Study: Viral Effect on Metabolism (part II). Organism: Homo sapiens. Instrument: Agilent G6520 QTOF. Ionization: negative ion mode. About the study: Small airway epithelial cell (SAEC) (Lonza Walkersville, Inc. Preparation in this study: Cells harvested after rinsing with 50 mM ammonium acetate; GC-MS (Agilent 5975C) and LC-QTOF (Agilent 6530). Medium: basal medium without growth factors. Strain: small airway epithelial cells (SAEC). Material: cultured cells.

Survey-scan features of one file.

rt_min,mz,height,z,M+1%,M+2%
23.44,168.966,1.1e3,-,-,-
23.46,271.080,1.1e3,-,-,-
23.48,214.913,1.7e3,-,-,-
23.48,473.278,1.6e3,-,-,-
23.49,94.981,1.1e3,-,-,-
23.51,132.936,2.6e3,-,-,-
23.54,196.904,1.3e3,-,-,-
23.54,476.842,1.1e3,-,-,-
23.56,432.264,1.2e3,-,-,-
23.61,176.980,1.0e3,-,-,-
23.61,325.022,1.0e3,-,-,-
23.63,578.815,1.2e3,-,-,-
23.63,241.217,9.9e2,-,-,-
23.64,214.916,1.6e3,-,-,-
23.64,318.886,1.4e3,-,-,-
23.66,263.036,1.1e3,-,-,-
23.71,249.025,2.1e3,-,-,-
23.71,195.033,1.2e3,-,-,-
23.71,461.289,1.1e3,-,-,-
23.71,116.998,1.0e3,-,-,-
23.74,271.030,1.8e3,-,-,-
23.78,254.955,9.9e2,-,-,-
23.79,196.993,1.0e3,-,-,-
23.83,288.912,1.8e3,-,-,-
23.83,270.881,1.7e3,-,-,-
23.83,517.851,1.0e3,-,-,-
23.84,450.306,1.1e3,-,-,-
23.86,380.901,1.6e3,-,-,-
23.86,297.027,1.1e3,-,-,-
23.88,176.975,1.0e3,-,-,-
23.89,364.889,1.1e3,-,-,-
23.91,192.070,1.2e3,-,-,-
23.91,263.039,1.1e3,-,-,-
23.93,318.261,1.1e3,-,-,-
23.98,121.130,1.3e3,-,-,-
24.01,275.106,1.4e3,-,-,-
24.01,881.024,1.2e3,-,-,-
24.04,434.970,1.6e3,-,-,-
24.04,196.904,1.3e3,-,-,-
24.04,195.033,1.2e3,-,-,-
24.04,167.025,1.1e3,-,-,-
24.06,271.026,1.9e3,-,-,-
24.06,176.979,1.1e3,-,-,-
24.08,270.879,1.7e3,1,22,-
24.08,263.036,1.3e3,-,-,-
24.09,518.848,1.8e3,-,-,-
24.09,168.963,1.5e3,-,-,-
24.09,271.079,1.0e3,-,-,-
24.11,176.932,2.2e3,-,-,-
24.13,192.903,2.2e3,-,-,-
24.14,196.994,1.3e3,-,-,-
24.14,205.053,1.3e3,-,-,-
24.14,216.919,1.1e3,-,-,-
24.16,441.872,1.1e3,-,-,-
24.18,188.938,1.2e3,-,-,-
24.18,176.972,9.9e2,-,-,-
24.19,134.972,2.1e3,-,-,-
24.26,114.926,1.4e3,-,-,-
24.26,609.347,1.2e3,1,52,-
24.29,473.844,1.3e3,-,-,-
24.31,448.266,1.1e3,-,-,-
24.36,260.919,1.6e3,-,-,-
24.38,143.107,1.2e3,-,-,-
24.39,473.279,1.6e3,-,-,-
24.41,249.023,2.2e3,-,-,-
24.41,176.977,1.2e3,-,-,-
24.41,354.859,1.1e3,-,-,-
24.43,286.047,1.1e3,-,-,-
24.44,337.235,1.1e3,-,-,-
24.46,461.288,1.3e3,-,-,-
24.46,881.025,1.3e3,-,-,-
24.48,398.862,2.0e3,-,-,-
24.49,412.823,1.6e3,-,-,-
24.49,476.839,1.5e3,-,-,-
24.49,255.024,1.4e3,-,-,-
24.51,395.867,2.2e3,-,-,-
24.51,476.329,1.1e3,-,-,-
24.53,297.028,1.1e3,-,-,-
24.56,312.901,1.3e3,-,-,-
24.61,270.882,1.6e3,-,-,-
24.61,380.903,1.2e3,-,-,-
24.61,116.996,1.1e3,-,-,-
24.63,176.974,1.0e3,-,-,-
24.64,254.906,1.9e3,-,-,-
24.69,440.871,2.7e3,-,-,-
24.69,325.023,1.1e3,-,-,-
24.71,414.873,2.3e3,-,-,-
24.73,500.837,1.0e3,-,-,-
24.79,358.879,2.1e3,-,-,-
24.79,263.039,1.3e3,-,-,-
24.79,286.048,1.1e3,-,-,-
24.81,259.921,2.2e3,-,-,-
24.81,288.911,1.9e3,-,-,-
24.83,448.266,1.1e3,-,-,-
24.83,605.997,1.1e3,-,-,-
24.84,196.903,1.6e3,-,-,-
24.86,476.333,1.6e3,-,-,-
24.86,473.844,1.1e3,-,-,-
24.89,116.997,1.1e3,-,-,-
24.93,274.881,2.7e3,-,-,-
24.94,276.221,1.2e3,-,-,-
24.96,275.103,1.2e3,-,-,-
24.98,338.896,3.0e3,-,-,-
24.98,196.993,1.6e3,-,-,-
24.98,168.966,1.1e3,-,-,-
24.98,552.816,1.1e3,1,38,-
24.98,254.024,1.0e3,-,-,-
24.99,216.919,1.3e3,-,-,-
24.99,312.900,1.3e3,-,-,-
24.99,430.834,1.3e3,-,-,-
25.01,198.955,1.5e3,-,-,-
25.01,271.079,1.1e3,-,-,-
25.03,253.072,1.9e3,-,-,-
25.03,456.831,1.8e3,-,-,-
25.04,439.874,1.4e3,-,-,-
25.04,609.351,1.4e3,-,-,-
25.04,380.898,1.2e3,-,-,-
25.04,188.939,1.1e3,-,-,-
25.08,255.025,1.4e3,-,-,-
25.11,294.890,2.2e3,-,-,-
25.11,473.275,1.0e3,-,-,-
25.16,138.940,2.8e3,-,-,-
25.16,354.856,1.0e3,-,-,-
25.18,534.808,2.2e3,-,-,-
25.21,192.069,1.4e3,-,-,-
25.21,1062.019,1.1e3,-,-,-
25.23,475.841,1.8e3,-,-,-
25.23,255.022,1.3e3,-,-,-
25.26,196.909,1.3e3,-,-,-
25.26,215.036,1.2e3,-,-,-
25.28,339.031,1.0e3,-,-,-
25.29,312.903,1.4e3,-,-,-
25.31,473.278,1.3e3,-,-,-
25.31,441.871,1.1e3,-,-,-
25.33,176.979,1.0e3,-,-,-
25.34,288.912,1.9e3,-,-,-
25.34,253.217,1.3e3,-,-,-
25.38,209.069,2.2e3,-,-,-
25.39,214.914,2.3e3,-,-,-
25.39,461.284,9.9e2,-,-,-
25.43,249.026,1.8e3,-,-,-
25.43,254.903,1.3e3,-,-,-
25.43,297.026,1.3e3,-,-,-
25.44,137.936,2.0e3,-,-,-
25.44,196.909,1.7e3,-,-,-
25.44,255.026,1.4e3,-,-,-
25.46,270.933,1.3e3,-,-,-
25.46,195.939,1.2e3,-,-,-
25.46,380.896,1.1e3,-,-,-
25.49,254.905,1.6e3,-,-,-
25.53,473.283,1.1e3,-,-,-
25.54,176.930,2.5e3,-,-,-
25.56,177.043,3.4e3,-,-,-
25.56,168.964,1.0e3,-,-,-
25.58,270.881,1.6e3,-,-,-
25.58,116.999,1.1e3,-,-,-
25.69,254.907,1.2e3,-,-,-
25.73,209.071,1.5e3,-,-,-
25.73,500.839,1.0e3,-,-,-
25.73,1041.041,1.0e3,-,-,-
25.76,304.170,1.0e3,-,-,-
25.79,276.222,1.0e3,-,-,-
25.81,473.276,1.2e3,-,-,-
25.81,380.899,1.2e3,-,-,-
25.81,306.076,1.1e3,-,-,-
25.84,473.282,1.6e3,-,-,-
25.84,311.901,1.4e3,-,-,-
25.86,234.923,3.2e3,-,-,-
25.86,356.994,2.2e3,-,-,-
25.88,518.847,1.6e3,-,-,-
25.89,286.048,1.0e3,-,-,-
25.91,257.924,2.8e3,-,-,-
25.94,318.887,1.4e3,-,-,-
25.96,255.024,1.4e3,-,-,-
25.98,397.864,2.5e3,-,-,-
25.98,155.061,1.3e3,-,-,-
25.98,196.994,1.2e3,-,-,-
25.98,297.028,1.1e3,-,-,-
25.99,370.868,2.6e3,-,-,-
26.01,352.857,2.8e3,-,-,-
26.03,439.875,1.2e3,-,-,-
26.06,260.921,1.2e3,-,-,-
26.06,143.106,1.0e3,-,-,-
26.08,364.889,1.6e3,-,-,-
26.08,255.022,1.3e3,-,-,-
26.09,254.904,1.6e3,-,-,-
26.09,192.070,1.2e3,-,-,-
26.11,325.022,1.5e3,-,-,-
26.14,196.908,1.4e3,-,-,-
26.14,473.275,1.3e3,-,-,-
26.14,202.053,1.2e3,-,-,-
26.14,114.926,1.1e3,-,-,-
26.16,318.889,1.5e3,-,-,-
26.18,121.130,1.3e3,-,-,-
26.21,293.891,2.5e3,-,-,-
26.21,116.999,1.2e3,-,-,-
26.24,176.978,1.1e3,-,-,-
26.26,254.906,1.9e3,-,-,-
26.26,275.103,1.2e3,-,-,-
26.28,312.901,1.3e3,-,-,-
